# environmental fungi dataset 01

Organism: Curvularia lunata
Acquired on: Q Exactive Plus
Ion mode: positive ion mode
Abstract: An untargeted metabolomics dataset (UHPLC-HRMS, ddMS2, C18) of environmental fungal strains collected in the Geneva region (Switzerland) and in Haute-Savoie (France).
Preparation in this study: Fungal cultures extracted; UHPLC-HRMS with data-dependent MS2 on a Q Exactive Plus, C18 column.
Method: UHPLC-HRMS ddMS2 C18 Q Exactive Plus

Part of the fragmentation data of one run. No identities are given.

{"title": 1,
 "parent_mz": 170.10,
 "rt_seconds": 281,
 "mz_array": [55.9353,65.0394,70.9586,88.9690,92.0501,93.0579,114.9715,128.9510,128.9713,146.9615,146.9817,153.0707,170.0966],
 "intensity_array": [0.03,0.01,0.01,0.02,0.14,0.19,0.01,0.17,0.01,0.16,0.02,0.01,1.00]}

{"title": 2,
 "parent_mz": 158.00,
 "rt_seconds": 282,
 "mz_array": [57.0709,60.9873,78.9977,97.0082,102.0918,106.9925,121.0079,125.0028,130.0086,139.0181,148.0187,158.0030],
 "intensity_array": [0.02,0.01,0.14,0.52,0.05,0.27,0.02,1.00,0.02,0.05,0.04,0.04]}

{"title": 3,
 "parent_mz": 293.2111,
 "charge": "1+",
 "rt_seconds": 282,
 "mz_array": [53.0395,55.0552,67.0551,69.0706,79.0549,81.0342,81.0706,83.0496,83.0862,91.0550,93.0704,95.0497,95.0859,105.0706,107.0497,107.0858,109.0652,119.0862,127.0756,137.0598,147.1168,155.0702,165.1275,173.0807,229.1949,257.1899,275.2007,293.2111],
 "intensity_array": [0.10,0.07,0.11,0.02,0.16,0.33,0.29,0.04,0.12,0.06,0.06,0.18,0.06,0.06,0.03,0.07,0.74,0.03,0.02,0.81,0.06,0.02,0.45,0.02,0.02,0.02,0.26,1.00]}

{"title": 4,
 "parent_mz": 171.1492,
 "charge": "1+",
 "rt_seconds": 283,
 "mz_array": [53.9400,55.0552,69.0707,72.0452,79.0550,83.0862,88.9529,89.0716,93.0529,93.0580,94.0612,97.0081,107.0862,111.0806,120.0234,121.9504,126.9551,128.9510,129.9521,130.0081,144.9665,148.0187,171.1493],
 "intensity_array": [0.01,0.10,0.01,0.54,0.01,0.15,0.01,0.57,0.01,0.03,0.03,0.03,0.01,0.01,0.01,0.01,0.01,0.01,0.01,0.01,0.01,0.04,1.00]}

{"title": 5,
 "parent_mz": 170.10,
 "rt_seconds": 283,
 "mz_array": [55.9353,65.0394,66.0711,88.9692,92.0501,93.0579,114.9719,128.9509,146.9615,146.9819,153.0704,160.9772,170.0965],
 "intensity_array": [0.04,0.01,0.02,0.03,0.13,0.22,0.01,0.18,0.15,0.02,0.01,0.01,1.00]}

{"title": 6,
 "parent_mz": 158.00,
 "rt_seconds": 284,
 "mz_array": [57.0710,66.9317,74.9386,78.9978,97.0082,102.0918,106.9924,111.0238,115.9642,125.0028,139.0182,148.0189,158.0031],
 "intensity_array": [0.02,0.02,0.01,0.14,0.47,0.06,0.25,0.01,0.02,1.00,0.04,0.04,0.03]}

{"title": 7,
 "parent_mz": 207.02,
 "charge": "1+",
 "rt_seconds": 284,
 "mz_array": [55.0188,57.9355,65.9636,102.9564,115.0217,115.9645,116.9723,129.9799,133.9749,143.0164,156.9906,165.9914,175.0425,184.0018,184.8187],
 "intensity_array": [0.39,0.02,0.02,0.02,0.04,1.00,0.27,0.03,0.42,0.44,0.04,0.10,0.04,0.29,0.02]}

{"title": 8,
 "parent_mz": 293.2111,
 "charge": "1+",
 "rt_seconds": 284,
 "mz_array": [53.0395,55.0551,67.0549,69.0706,79.0549,81.0343,81.0705,83.0497,83.0862,91.0549,93.0701,95.0496,95.0862,105.0698,107.0860,109.0652,119.0861,123.0241,131.0851,137.0600,145.1025,147.1171,163.1116,165.1274,173.0815,179.1425,275.2006,293.2114],
 "intensity_array": [0.11,0.09,0.12,0.03,0.17,0.32,0.28,0.04,0.07,0.03,0.02,0.14,0.02,0.03,0.03,0.63,0.03,0.12,0.03,0.76,0.02,0.06,0.03,0.37,0.03,0.02,0.24,1.00]}

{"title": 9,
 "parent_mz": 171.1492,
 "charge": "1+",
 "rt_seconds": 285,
 "mz_array": [55.0552,65.9477,69.0706,72.0452,83.0862,88.9529,89.0716,92.0498,93.0531,93.0581,93.0704,94.0611,97.0080,111.0810,120.0241,125.0960,126.9550,129.9531,130.0083,144.9655,148.0185,171.1494],
 "intensity_array": [0.11,0.06,0.03,0.54,0.16,0.01,0.64,0.01,0.01,0.01,0.01,0.01,0.03,0.01,0.01,0.01,0.01,0.01,0.01,0.01,0.04,1.00]}

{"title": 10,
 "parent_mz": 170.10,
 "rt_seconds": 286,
 "mz_array": [55.9353,65.0394,67.0097,70.9585,88.9692,92.0501,93.0579,113.9640,114.9716,128.9509,146.9614,146.9801,152.0623,153.0701,160.9772,170.0965],
 "intensity_array": [0.04,0.01,0.01,0.01,0.03,0.15,0.23,0.01,0.01,0.15,0.16,0.03,0.01,0.01,0.01,1.00]}

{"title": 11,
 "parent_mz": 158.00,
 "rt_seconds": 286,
 "mz_array": [57.0707,60.9873,74.9383,78.9977,97.0082,102.0920,106.9924,115.9642,125.0028,130.0081,139.0183,148.0185,158.0032],
 "intensity_array": [0.02,0.01,0.01,0.14,0.46,0.06,0.28,0.01,1.00,0.01,0.04,0.04,0.03]}

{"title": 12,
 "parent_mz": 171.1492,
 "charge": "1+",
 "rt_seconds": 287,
 "mz_array": [53.9399,55.0551,57.0708,69.0705,72.0452,83.0862,88.9533,89.0716,93.0528,93.0579,93.0703,94.0612,97.0082,97.1007,120.0233,125.0962,126.9558,130.0082,135.1170,144.9661,148.0187,171.1493],
 "intensity_array": [0.01,0.10,0.01,0.02,0.57,0.15,0.01,0.62,0.01,0.02,0.01,0.01,0.03,0.01,0.01,0.01,0.01,0.01,0.01,0.01,0.04,1.00]}

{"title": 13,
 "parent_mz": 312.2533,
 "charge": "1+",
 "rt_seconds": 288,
 "mz_array": [55.0187,65.9465,65.9504,67.0552,69.0707,79.0549,81.0705,83.0862,95.0855,109.0651,137.0598,165.0910,167.1430,200.2047,259.8449,277.2160,295.2268],
 "intensity_array": [0.14,0.19,0.05,0.03,0.11,0.05,0.19,0.15,0.04,0.28,0.20,0.04,0.20,0.03,0.03,0.33,1.00]}

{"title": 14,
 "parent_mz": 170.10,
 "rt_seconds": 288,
 "mz_array": [55.9353,65.0394,66.0648,88.9689,92.0500,93.0579,114.9714,128.9510,146.9615,146.9816,153.0698,170.0965],
 "intensity_array": [0.03,0.01,0.02,0.02,0.13,0.21,0.01,0.17,0.14,0.02,0.01,1.00]}

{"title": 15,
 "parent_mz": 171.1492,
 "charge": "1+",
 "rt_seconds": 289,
 "mz_array": [55.0551,57.0705,59.0393,69.0707,72.0451,79.0546,83.0862,88.9532,89.0715,92.0499,93.0530,93.0579,94.0614,97.0082,97.0653,120.0241,126.9555,130.0078,144.1051,144.9664,148.0187,171.1492],
 "intensity_array": [0.10,0.01,0.01,0.03,0.54,0.01,0.14,0.01,0.54,0.01,0.01,0.02,0.02,0.02,0.01,0.01,0.01,0.01,0.01,0.01,0.03,1.00]}

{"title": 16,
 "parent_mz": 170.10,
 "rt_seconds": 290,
 "mz_array": [55.9353,65.0393,65.9465,65.9503,70.9587,88.9689,92.0501,93.0579,128.9510,146.9615,153.0701,170.0965],
 "intensity_array": [0.03,0.01,0.02,0.01,0.01,0.02,0.13,0.21,0.15,0.13,0.01,1.00]}

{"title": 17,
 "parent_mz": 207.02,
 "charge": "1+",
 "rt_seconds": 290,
 "mz_array": [55.0187,78.1081,84.9463,84.9597,115.0215,115.9644,116.9722,119.0167,129.9803,133.9747,143.0163,156.9906,165.9913,175.0427,184.0012],
 "intensity_array": [0.30,0.01,0.03,0.01,0.06,1.00,0.30,0.02,0.02,0.43,0.42,0.07,0.07,0.02,0.25]}

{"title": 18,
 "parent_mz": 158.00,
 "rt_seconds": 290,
 "mz_array": [57.0706,58.0659,78.9978,95.0496,97.0082,102.0920,106.9924,115.9641,116.9678,120.0240,121.0079,125.0028,139.0184,148.0186,158.0029],
 "intensity_array": [0.02,0.01,0.16,0.01,0.54,0.07,0.30,0.02,0.01,0.01,0.01,1.00,0.05,0.04,0.03]}

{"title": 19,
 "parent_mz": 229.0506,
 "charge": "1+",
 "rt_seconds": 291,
 "mz_array": [60.0453,81.9021,83.0077,229.0506],
 "intensity_array": [0.03,0.02,0.02,1.00]}

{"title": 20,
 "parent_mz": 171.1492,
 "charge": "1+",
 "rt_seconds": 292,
 "mz_array": [55.0552,67.0777,69.0706,72.0452,78.9977,83.0862,88.9530,89.0716,92.0499,93.0532,93.0582,94.0610,97.0081,97.1018,120.0237,125.0967,126.9559,130.0084,144.9659,148.0186,153.1275,171.1493],
 "intensity_array": [0.09,0.01,0.01,0.58,0.01,0.16,0.01,0.66,0.03,0.01,0.01,0.01,0.01,0.01,0.01,0.01,0.01,0.01,0.01,0.04,0.01,1.00]}

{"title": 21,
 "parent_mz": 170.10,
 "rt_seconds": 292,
 "mz_array": [55.9353,65.0394,67.0072,88.9691,92.0501,93.0579,105.9554,128.9510,146.9614,146.9816,153.0700,170.0965],
 "intensity_array": [0.04,0.01,0.01,0.02,0.14,0.22,0.01,0.13,0.12,0.02,0.01,1.00]}

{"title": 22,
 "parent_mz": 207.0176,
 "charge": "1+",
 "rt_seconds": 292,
 "mz_array": [55.0187,65.9440,65.9478,84.9464,102.9570,115.0215,115.9644,116.9723,119.0162,129.9798,133.0637,133.9749,142.9751,143.0161,156.9910,165.9912,175.0427,184.0019],
 "intensity_array": [0.32,0.04,0.08,0.02,0.02,0.08,1.00,0.33,0.02,0.06,0.01,0.43,0.02,0.39,0.05,0.11,0.06,0.30]}

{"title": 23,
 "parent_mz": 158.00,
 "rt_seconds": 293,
 "mz_array": [57.0706,74.9382,78.9977,97.0082,102.0920,106.9925,115.9644,120.0238,121.0080,125.0028,130.0081,139.0184,148.0185,158.0032],
 "intensity_array": [0.03,0.01,0.16,0.46,0.09,0.28,0.01,0.01,0.01,1.00,0.02,0.03,0.03,0.02]}

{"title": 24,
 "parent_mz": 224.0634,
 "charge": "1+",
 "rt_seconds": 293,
 "mz_array": [79.0549,84.9383,91.0586,93.0704,96.9382,102.9487,113.9640,114.9484,129.0782,132.9591,137.9646,141.9592,142.9673,143.0164,150.0270,153.9593,155.9748,156.9824,159.9689,165.0550,174.9933,177.9565,182.9619,200.9726,208.0330,210.0128,224.0643],
 "intensity_array": [0.02,0.04,0.02,0.09,0.12,0.09,0.04,0.17,0.02,0.21,0.08,0.05,0.03,0.04,0.02,0.04,0.76,0.26,0.04,0.04,0.13,0.50,0.07,1.00,0.04,0.13,0.45]}

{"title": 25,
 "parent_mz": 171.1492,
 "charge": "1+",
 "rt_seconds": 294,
 "mz_array": [53.9399,55.0551,67.0760,67.0791,69.0706,72.0452,81.9752,83.0862,89.0716,92.0501,92.8702,93.0580,94.0612,97.0080,97.1018,107.0853,120.0243,125.0965,130.0077,135.1170,144.9660,146.9620,148.0184,153.0903,171.1493],
 "intensity_array": [0.01,0.12,0.01,0.01,0.02,0.54,0.01,0.14,0.56,0.01,0.01,0.03,0.02,0.03,0.01,0.01,0.01,0.01,0.01,0.01,0.01,0.01,0.03,0.01,1.00]}

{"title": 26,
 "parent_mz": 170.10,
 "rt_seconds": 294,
 "mz_array": [55.9353,65.0393,67.0073,88.9692,92.0502,93.0579,128.9510,146.9615,146.9816,153.0701,170.0965],
 "intensity_array": [0.03,0.01,0.01,0.02,0.13,0.21,0.15,0.13,0.01,0.01,1.00]}

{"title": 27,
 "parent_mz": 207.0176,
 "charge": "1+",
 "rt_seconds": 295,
 "mz_array": [55.0187,57.9356,84.9463,102.9570,108.9176,115.0213,115.9644,116.9722,119.0162,129.9798,133.9747,138.9800,143.0163,147.9224,156.9912,165.9906,175.0423,184.0016,207.0172],
 "intensity_array": [0.27,0.02,0.02,0.02,0.01,0.09,1.00,0.29,0.02,0.02,0.45,0.02,0.38,0.01,0.08,0.11,0.06,0.32,0.02]}

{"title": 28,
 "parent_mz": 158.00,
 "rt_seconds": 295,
 "mz_array": [57.0707,58.0660,74.9381,78.9978,97.0081,102.0918,106.9924,115.9644,121.0081,125.0028,130.0083,139.0183,148.0182,158.0027],
 "intensity_array": [0.03,0.01,0.02,0.16,0.49,0.07,0.27,0.02,0.02,1.00,0.02,0.05,0.05,0.03]}

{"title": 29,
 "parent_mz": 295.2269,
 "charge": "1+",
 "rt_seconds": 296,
 "mz_array": [53.0393,55.0551,57.0706,67.0551,69.0706,79.0549,81.0342,81.0705,83.0863,91.0546,93.0704,95.0495,95.0861,105.0705,107.0858,119.0857,133.1014,135.1170,147.1171,149.1325,161.1328,165.1276,175.1483,225.0429,231.2110,259.2061,277.2160,295.2263],
 "intensity_array": [0.14,0.26,0.15,0.29,0.20,0.28,0.34,0.34,0.26,0.40,0.34,0.18,0.25,0.38,0.17,0.25,0.34,0.10,0.50,0.10,0.21,0.35,0.22,0.13,0.74,0.20,1.00,0.19]}

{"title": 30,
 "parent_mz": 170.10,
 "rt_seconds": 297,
 "mz_array": [55.9353,65.0392,70.9585,88.9688,92.0501,93.0579,114.9719,128.9511,146.9614,153.0700,170.0965],
 "intensity_array": [0.03,0.01,0.01,0.02,0.13,0.23,0.01,0.13,0.12,0.02,1.00]}
